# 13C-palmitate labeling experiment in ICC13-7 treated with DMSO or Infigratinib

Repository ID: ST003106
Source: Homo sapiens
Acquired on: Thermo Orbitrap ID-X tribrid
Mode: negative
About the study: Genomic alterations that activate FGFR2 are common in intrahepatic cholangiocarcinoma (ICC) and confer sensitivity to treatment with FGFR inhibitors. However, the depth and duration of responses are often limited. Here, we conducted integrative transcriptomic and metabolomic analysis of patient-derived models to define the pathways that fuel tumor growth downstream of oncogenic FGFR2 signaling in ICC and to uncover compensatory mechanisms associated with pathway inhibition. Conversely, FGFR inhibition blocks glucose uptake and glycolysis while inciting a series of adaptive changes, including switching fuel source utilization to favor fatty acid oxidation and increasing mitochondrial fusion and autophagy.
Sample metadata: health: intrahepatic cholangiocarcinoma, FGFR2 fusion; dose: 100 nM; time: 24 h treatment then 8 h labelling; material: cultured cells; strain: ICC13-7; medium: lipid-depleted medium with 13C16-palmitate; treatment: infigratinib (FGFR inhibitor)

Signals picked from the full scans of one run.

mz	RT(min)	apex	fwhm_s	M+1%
148.053	12.93	7.5e6	14	0
149.056	12.93	2.3e6	10	0
147.049	12.93	2.1e6	10	0
146.046	12.95	9.1e6	18	0
96.970	13.39	5.1e6	19	-
244.059	13.39	2.8e6	33	5
78.959	13.39	2.1e6	24	-
96.970	13.48	4.8e6	24	-
78.959	13.48	2.0e6	19	-
117.019	13.55	4.7e6	9	0
606.074	13.55	2.7e6	19	20
302.533	13.55	2.0e6	19	14
96.970	13.63	4.5e6	19	-
117.019	13.63	2.5e6	14	1
78.959	13.71	5.5e6	19	-
210.029	13.71	5.0e6	19	4
96.970	13.71	4.5e6	19	-
94.981	13.71	1.8e6	33	-
96.970	13.79	4.0e6	19	0
210.029	13.79	3.7e6	19	5
179.056	13.79	3.5e6	9	5
145.014	13.79	1.7e6	14	0
179.056	13.80	2.3e6	15	8
78.959	13.86	4.3e6	19	-
96.970	13.86	3.2e6	20	0
94.981	13.95	2.1e6	15	-
94.981	14.20	2.0e6	20	-
94.981	14.37	2.1e6	20	-
94.981	14.45	1.9e6	20	-
94.981	14.78	2.0e6	25	-
140.012	14.86	2.2e6	15	3
140.012	14.95	2.8e6	10	2
78.959	14.95	1.9e6	18	-
94.981	15.03	1.9e6	16	-
78.959	15.03	1.8e6	11	-
140.012	15.05	3.0e6	8	-
140.012	15.12	2.9e6	8	0
78.959	15.17	1.8e6	8	-
140.012	15.21	2.8e6	8	0
94.981	15.26	1.7e6	11	-
140.012	15.27	2.8e6	5	2
94.981	15.35	1.9e6	11	-
140.012	15.36	2.4e6	5	-
305.069	15.44	2.9e6	19	30
611.144	15.44	2.1e6	19	31
306.072	15.44	1.8e6	19	39
140.012	15.45	1.8e6	7	-
94.981	15.48	1.6e6	11	-
96.960	15.57	2.0e7	10	0
194.927	15.58	2.6e6	5	0
96.960	15.61	1.8e7	10	0
96.960	15.75	3.8e6	8	-
140.012	15.79	1.8e6	11	0
96.960	15.79	1.6e6	8	-
94.981	15.88	1.7e6	16	-
140.012	16.03	1.7e6	5	0
94.981	16.05	1.7e6	9	-
140.012	16.10	2.2e6	4	2
140.012	16.14	2.1e6	4	-
140.012	16.21	2.2e6	7	1
140.012	16.25	2.1e6	7	1
140.012	16.33	1.9e6	4	2
140.012	16.36	1.7e6	4	2
94.981	16.39	1.7e6	16	0
140.012	16.40	1.8e6	7	2
94.981	16.62	1.7e6	7	-
94.981	16.73	1.7e6	12	-
94.981	16.86	1.7e6	10	0
94.981	16.94	1.7e6	10	-
94.981	17.03	1.8e6	8	-
94.981	17.12	1.8e6	11	-
94.981	17.21	1.8e6	16	-
94.981	17.30	1.7e6	8	-
94.981	17.44	1.8e6	8	-
94.981	17.53	1.8e6	11	-
94.981	17.62	1.8e6	14	-
94.981	17.67	1.8e6	11	-
94.981	17.71	1.7e6	11	-
94.981	17.76	1.8e6	11	-
94.981	17.80	1.7e6	11	-
94.981	17.94	1.8e6	14	-
94.981	18.07	1.8e6	11	-
94.981	18.25	1.9e6	19	0
94.981	18.34	1.8e6	11	0
94.981	18.43	1.8e6	11	-
94.981	18.52	1.7e6	11	-
94.981	18.61	1.7e6	8	-
94.981	18.66	1.7e6	11	-
94.981	18.71	1.7e6	11	-
94.981	18.80	1.8e6	8	-
94.981	18.93	1.8e6	11	-
94.981	19.07	1.8e6	11	-
94.981	19.16	1.8e6	16	-
94.981	19.25	1.9e6	14	-
94.981	19.29	1.8e6	16	-
94.981	19.38	1.9e6	11	-
94.981	19.56	1.9e6	13	-
94.981	19.61	1.9e6	11	-
94.981	19.65	1.9e6	8	-
94.981	19.70	1.9e6	8	-
94.981	19.88	1.9e6	16	-
94.981	19.97	1.9e6	11	-
94.981	20.01	1.8e6	11	-
94.981	20.06	1.9e6	8	-
94.981	20.19	1.9e6	14	-
94.981	20.28	1.8e6	8	-
94.981	20.37	1.8e6	8	-
100.986	20.46	1.9e6	5	1
100.986	20.51	3.2e6	5	1
162.960	20.55	3.9e6	6	1
188.939	20.55	3.8e6	7	-
122.968	20.55	1.9e6	6	0
188.939	20.59	5.8e6	8	-
162.960	20.59	5.5e6	8	1
166.957	20.59	2.9e6	6	-
144.975	20.59	2.5e6	8	-
122.968	20.59	2.4e6	8	-
188.939	20.63	6.7e6	8	-
100.986	20.63	6.5e6	8	-
162.960	20.63	6.4e6	7	1
122.968	20.63	2.7e6	6	-
122.967	20.65	1.7e6	10	1
100.986	20.68	6.8e6	7	-
162.960	20.68	6.7e6	7	0
122.967	20.69	3.2e6	5	1
100.986	20.72	8.4e6	7	-
188.939	20.72	7.8e6	7	-
162.960	20.72	7.4e6	7	0
166.957	20.72	3.9e6	7	-
400.868	20.72	3.6e6	15	-
144.975	20.73	4.9e6	10	2
294.904	20.76	6.1e6	31	-
334.896	20.76	3.1e6	15	-
122.968	20.76	2.9e6	7	-
100.986	20.77	8.0e6	5	0
122.967	20.77	2.2e6	6	-
188.939	20.80	7.5e6	7	-
162.960	20.80	6.1e6	7	-
122.967	20.81	1.9e6	10	-
100.986	20.84	7.5e6	7	0
122.968	20.84	3.0e6	7	-
100.986	20.87	8.8e6	5	0
162.960	20.87	6.2e6	9	-
144.975	20.87	5.4e6	9	-
166.957	20.87	3.8e6	9	-
122.967	20.89	2.4e6	5	1
100.986	20.91	9.1e6	7	0
166.957	20.91	3.7e6	7	-
122.968	20.91	3.1e6	7	1
188.939	20.93	6.7e6	12	-
144.975	20.93	5.6e6	7	0
100.986	20.96	8.8e6	5	1
162.960	21.00	5.6e6	5	-
166.957	21.00	3.6e6	7	-
122.968	21.00	3.2e6	5	-
100.986	21.00	1.9e6	3	4
100.986	21.03	8.3e6	5	0
144.975	21.03	5.2e6	5	-
122.967	21.04	2.2e6	9	-
144.975	21.07	5.5e6	5	-
166.957	21.07	3.6e6	7	-
188.939	21.08	6.9e6	7	-
162.960	21.08	5.5e6	5	0
122.968	21.08	3.3e6	5	-
100.986	21.08	2.0e6	3	1
166.957	21.08	1.8e6	9	-
122.967	21.12	2.3e6	9	1
100.986	21.14	1.0e7	7	1
144.975	21.14	6.2e6	7	0
162.960	21.14	5.8e6	5	0
166.957	21.14	4.0e6	7	-
122.968	21.14	3.3e6	5	1
188.939	21.18	6.2e6	7	-
144.975	21.18	5.5e6	7	0
166.957	21.18	3.8e6	7	-
122.967	21.19	2.6e6	8	-
100.986	21.22	8.8e6	7	1
144.975	21.22	5.5e6	7	0
162.960	21.23	6.2e6	5	-
122.968	21.23	3.5e6	5	-
100.986	21.23	1.8e6	3	-
166.957	21.23	1.7e6	9	-
100.986	21.26	1.1e7	5	-
188.939	21.26	6.8e6	7	2
144.975	21.26	6.7e6	7	2
166.957	21.26	4.2e6	9	-
122.967	21.27	2.5e6	7	-
166.957	21.29	4.2e6	7	-
122.968	21.29	3.4e6	7	-
334.896	21.29	2.9e6	14	-
100.986	21.31	2.1e6	5	-
166.957	21.33	3.8e6	7	-
122.968	21.33	2.9e6	5	-
122.967	21.35	2.6e6	7	-
100.986	21.37	1.0e7	5	-
188.939	21.37	7.0e6	7	1
144.975	21.37	6.8e6	7	-
400.868	21.37	4.1e6	39	-
122.967	21.37	3.4e6	10	1
162.960	21.38	6.5e6	9	-
122.967	21.38	3.4e6	7	1
100.986	21.38	2.0e6	5	-
188.939	21.41	6.8e6	7	1
144.975	21.41	6.0e6	7	-
166.957	21.41	4.1e6	7	-
122.968	21.41	3.1e6	5	1
122.967	21.42	2.8e6	9	1
100.986	21.45	1.0e7	5	1
144.975	21.45	6.9e6	5	0
122.968	21.45	3.5e6	5	1
162.960	21.46	6.9e6	11	0
122.967	21.46	3.4e6	8	-
100.986	21.46	1.7e6	5	5
347.886	21.48	3.4e6	55	-
100.986	21.50	1.0e7	5	0
166.957	21.52	4.4e6	7	-
188.939	21.54	7.4e6	9	-
144.975	21.54	6.8e6	9	-
122.967	21.54	3.7e6	7	-
100.986	21.54	1.9e6	3	1
100.986	21.56	1.1e7	5	0
122.967	21.57	2.8e6	5	-
228.932	21.60	9.4e6	11	-
166.957	21.60	4.4e6	7	-
334.896	21.60	3.8e6	18	-
122.968	21.60	3.6e6	7	-
188.939	21.61	7.4e6	7	2
122.967	21.61	3.6e6	8	1
100.986	21.63	9.3e6	5	1
162.960	21.63	6.2e6	7	-
144.975	21.63	5.9e6	7	-
100.986	21.67	9.9e6	7	-
144.975	21.67	6.5e6	7	0
400.868	21.67	5.1e6	14	-
166.957	21.67	4.2e6	7	2
122.968	21.67	3.6e6	7	1
162.960	21.69	6.8e6	5	0
122.967	21.69	3.7e6	9	1
100.986	21.69	2.4e6	5	-
144.975	21.69	1.7e6	5	1
100.986	21.71	1.0e7	5	0
144.975	21.71	6.5e6	5	0
122.967	21.72	2.7e6	8	-
188.939	21.75	7.4e6	9	-
166.957	21.75	4.4e6	9	-
162.960	21.76	7.0e6	9	-
144.975	21.76	6.6e6	11	2
100.986	21.76	2.2e6	5	1
166.957	21.76	2.1e6	7	-
100.986	21.79	1.0e7	5	0
188.939	21.79	7.5e6	11	-
122.968	21.79	3.7e6	5	-
367.882	21.79	1.9e6	66	5
122.967	21.80	2.8e6	7	1
166.957	21.84	4.4e6	7	-
122.968	21.84	3.4e6	5	1
100.986	21.84	1.8e6	5	4
100.986	21.87	9.3e6	5	1
122.967	21.87	2.8e6	5	1
228.932	21.90	9.1e6	9	-
166.957	21.90	4.0e6	7	1
162.960	21.91	6.5e6	5	-
122.968	21.91	3.4e6	5	-
100.986	21.91	2.0e6	5	-
188.939	21.94	6.7e6	7	-
144.975	21.94	5.9e6	7	0
100.986	21.95	8.9e6	5	-
166.957	21.98	3.9e6	7	-
122.968	21.98	3.2e6	5	1
162.960	21.99	6.5e6	8	-
100.986	21.99	2.2e6	7	-
166.958	21.99	2.1e6	7	-
228.932	22.01	9.2e6	7	2
144.975	22.01	5.8e6	5	-
166.957	22.01	3.8e6	7	-
100.986	22.03	8.8e6	5	0
122.967	22.03	2.7e6	5	1
334.896	22.05	3.9e6	14	-
188.939	22.06	7.9e6	11	2
162.960	22.06	6.9e6	11	1
144.975	22.06	6.3e6	7	0
166.957	22.06	4.2e6	7	-
122.968	22.06	3.4e6	5	-
100.986	22.06	1.9e6	5	1
100.986	22.09	9.7e6	5	0
294.904	22.09	7.2e6	84	-
122.967	22.10	2.5e6	7	1
122.968	22.13	3.4e6	7	1
100.986	22.14	1.9e6	5	-
166.957	22.14	1.9e6	5	4
144.975	22.16	5.3e6	7	2
166.957	22.16	3.7e6	7	2
100.986	22.18	8.2e6	5	1
122.967	22.18	2.3e6	9	1
162.960	22.20	6.2e6	5	0
144.975	22.20	5.0e6	7	0
188.939	22.22	7.3e6	7	-
122.968	22.22	3.2e6	5	-
100.986	22.22	1.8e6	5	4
166.957	22.22	1.7e6	8	5
166.957	22.24	3.9e6	7	2
100.986	22.25	8.8e6	5	-
162.960	22.25	6.6e6	5	0
122.967	22.25	2.3e6	7	-
166.957	22.28	3.6e6	7	0
122.968	22.28	3.1e6	7	-
144.975	22.29	5.7e6	9	2
122.967	22.29	3.1e6	5	-
100.986	22.29	1.7e6	5	-
100.986	22.32	7.7e6	5	0
162.960	22.32	6.4e6	7	0
166.957	22.32	3.5e6	7	0
122.967	22.33	1.8e6	9	1
122.968	22.36	2.8e6	7	1
162.960	22.37	6.6e6	5	-
100.986	22.40	8.3e6	9	0
188.939	22.40	7.2e6	9	-
144.975	22.40	4.6e6	7	1
166.957	22.40	3.6e6	9	-
122.968	22.40	3.0e6	7	1
122.967	22.41	2.7e6	9	1
162.960	22.43	5.8e6	7	0
144.975	22.43	4.0e6	18	2
204.913	22.43	2.4e6	9	-
122.967	22.45	2.2e6	7	1
162.960	22.47	5.4e6	5	0
188.939	22.49	5.6e6	15	-
122.967	22.49	1.9e6	5	-
100.986	22.51	6.8e6	7	0
166.957	22.51	3.1e6	17	-
122.967	22.51	2.6e6	10	-
100.986	22.55	6.5e6	7	0
162.960	22.55	5.1e6	7	0
122.968	22.55	2.3e6	10	-
244.906	22.55	2.1e6	30	2
100.986	22.64	4.8e6	5	-
162.960	22.64	3.2e6	10	-
122.967	22.65	1.7e6	8	-
100.986	22.68	5.3e6	8	-
204.913	22.68	3.5e6	23	-
116.960	22.72	1.9e6	7	-
144.975	22.72	1.8e6	5	-
188.939	22.76	2.1e6	12	-
162.960	22.76	2.0e6	8	-
100.986	22.80	4.2e6	10	-
116.960	22.80	2.0e6	8	-
116.960	22.89	2.0e6	7	1
100.986	22.93	3.2e6	5	0
116.960	22.97	1.9e6	7	1
100.986	23.01	2.5e6	16	0
116.960	23.01	1.8e6	5	1
116.960	23.06	1.7e6	8	1
204.913	23.15	1.8e6	21	-
100.986	23.24	1.9e6	8	1
100.986	23.28	1.8e6	13	-
94.981	23.60	1.7e6	14	1
94.981	23.73	1.7e6	11	1
94.981	23.78	1.7e6	8	1
94.981	23.87	1.7e6	13	1
94.981	24.00	1.7e6	16	-
94.981	24.05	1.7e6	11	-
94.981	24.23	1.7e6	11	-
94.981	24.32	1.8e6	14	-
94.981	24.45	1.7e6	11	-
94.981	24.54	1.7e6	11	-
94.981	24.63	1.7e6	11	-
94.981	24.81	1.7e6	14	0
94.981	24.90	1.7e6	19	0
94.981	24.99	1.8e6	16	-
94.981	25.26	1.7e6	11	0
94.981	25.35	1.7e6	11	0
94.981	25.44	1.7e6	19	-
94.981	25.49	1.7e6	11	-
94.981	25.58	1.7e6	11	-
94.981	25.71	1.7e6	14	-
94.981	25.85	1.7e6	14	0
94.981	25.99	1.7e6	11	-
94.981	26.17	1.7e6	14	-
94.981	26.44	1.7e6	11	-
94.981	26.53	1.7e6	14	0
94.981	26.71	1.7e6	14	-
94.981	26.89	1.7e6	16	-
94.981	27.07	1.7e6	11	0
94.981	27.16	1.7e6	14	-
94.981	27.47	1.7e6	11	-
94.981	27.65	1.7e6	14	-
94.981	27.97	1.6e6	19	-
94.981	28.20	1.6e6	16	-
94.981	28.29	1.6e6	11	-
94.981	28.69	1.7e6	14	-
